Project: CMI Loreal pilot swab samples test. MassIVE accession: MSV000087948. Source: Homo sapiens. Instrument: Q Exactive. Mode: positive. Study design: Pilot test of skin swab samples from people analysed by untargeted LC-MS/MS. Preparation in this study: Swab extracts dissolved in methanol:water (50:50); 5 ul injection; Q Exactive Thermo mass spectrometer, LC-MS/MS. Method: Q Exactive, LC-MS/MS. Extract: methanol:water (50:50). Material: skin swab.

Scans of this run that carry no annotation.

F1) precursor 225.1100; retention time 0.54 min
225.1097 : 100
178.0865 : 5
167.0708 : 6
165.0907 : 4
165.0547 : 7
153.0544 : 8
139.0757 : 5
127.0503 : 4
121.0651 : 6
113.9638 : 8
103.0391 : 8
99.0441 : 6
98.0599 : 5
97.0285 : 4
95.0491 : 5
93.0700 : 6
90.9766 : 9
87.0442 : 13
84.0445 : 6
81.0700 : 6
79.0545 : 5
70.0654 : 5

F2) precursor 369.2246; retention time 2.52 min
369.2244 : 100
363.7480 : 5
351.2142 : 8
351.1777 : 10
288.9164 : 5
250.0817 : 7
165.0376 : 4
163.9489 : 4
89.0598 : 6
85.0283 : 4
81.0795 : 4

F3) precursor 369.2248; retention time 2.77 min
369.2246 : 100
351.2143 : 3
339.1231 : 2
209.0783 : 2
185.9960 : 2
179.1064 : 2
165.0913 : 3
155.1069 : 2
149.0963 : 3
137.0963 : 2
135.0805 : 2
133.1014 : 4
133.0861 : 2
127.0758 : 2
123.0804 : 4
109.0647 : 3
99.0439 : 3
95.0856 : 2
93.0699 : 2
89.0596 : 2
83.0490 : 2
74.0966 : 2

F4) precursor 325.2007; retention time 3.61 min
325.1986 : 100
289.1791 : 25
183.1020 : 24
163.1118 : 22
153.0912 : 21
149.0960 : 29
137.0962 : 25
135.0809 : 27
127.1120 : 23
123.0807 : 27
121.1014 : 24
121.0650 : 22
119.0857 : 28
111.0805 : 24
109.0648 : 26
107.0856 : 28
99.0805 : 25
99.0441 : 43
95.0855 : 28
95.0492 : 23
93.0700 : 30
83.0493 : 32

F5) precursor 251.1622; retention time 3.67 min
251.1618 : 100
233.1524 : 4
175.1120 : 4
165.1277 : 3
149.0963 : 4
147.1170 : 4
145.1012 : 4
137.0963 : 4
133.1015 : 4
125.0962 : 7
125.0599 : 4
123.0805 : 6
121.1013 : 4
109.0650 : 7
107.0857 : 6
105.0700 : 4
99.0805 : 4
99.0441 : 5
95.0855 : 4
93.0699 : 7
85.0649 : 5
81.0700 : 5

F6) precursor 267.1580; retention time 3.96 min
267.1566 : 100
249.1854 : 12
249.1477 : 15
209.1178 : 14
165.1279 : 10
147.1174 : 9
143.1073 : 14
136.0623 : 11
125.0964 : 19
123.0807 : 10
121.1014 : 16
119.0859 : 10
109.0285 : 20
107.0858 : 12
105.0701 : 9
99.0806 : 11
97.0649 : 11
95.0856 : 15
93.0701 : 14
91.8885 : 11
85.0649 : 10
81.0702 : 14

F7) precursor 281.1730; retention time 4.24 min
281.1727 : 100
265.1800 : 12
263.1642 : 11
165.0907 : 11
163.0754 : 12
139.1119 : 10
137.0963 : 12
133.1015 : 10
125.0963 : 9
123.0807 : 12
121.1013 : 8
109.1013 : 15
109.0649 : 15
107.0856 : 19
99.0805 : 11
99.0441 : 10
97.1011 : 9
95.0856 : 18
93.0699 : 13
81.0700 : 19
71.0858 : 9
67.0545 : 11

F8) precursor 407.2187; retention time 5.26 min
397.8380 : 66
309.7179 : 60
299.3716 : 57
234.7617 : 65
230.8404 : 54
191.7924 : 60
163.0754 : 85
150.0630 : 60
149.0595 : 100
144.0773 : 52
125.0964 : 62
116.9413 : 55
105.0336 : 87
90.9764 : 83
67.0543 : 50
57.0705 : 56
54.0393 : 41

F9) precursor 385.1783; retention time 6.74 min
385.1783 : 100
367.3040 : 10
366.3002 : 15
186.1078 : 4
163.0752 : 6
127.9851 : 4
118.0137 : 5
110.0602 : 6
109.1015 : 4
95.0856 : 7
93.0699 : 8
90.9767 : 6
89.0597 : 4
81.0700 : 7
77.8767 : 4
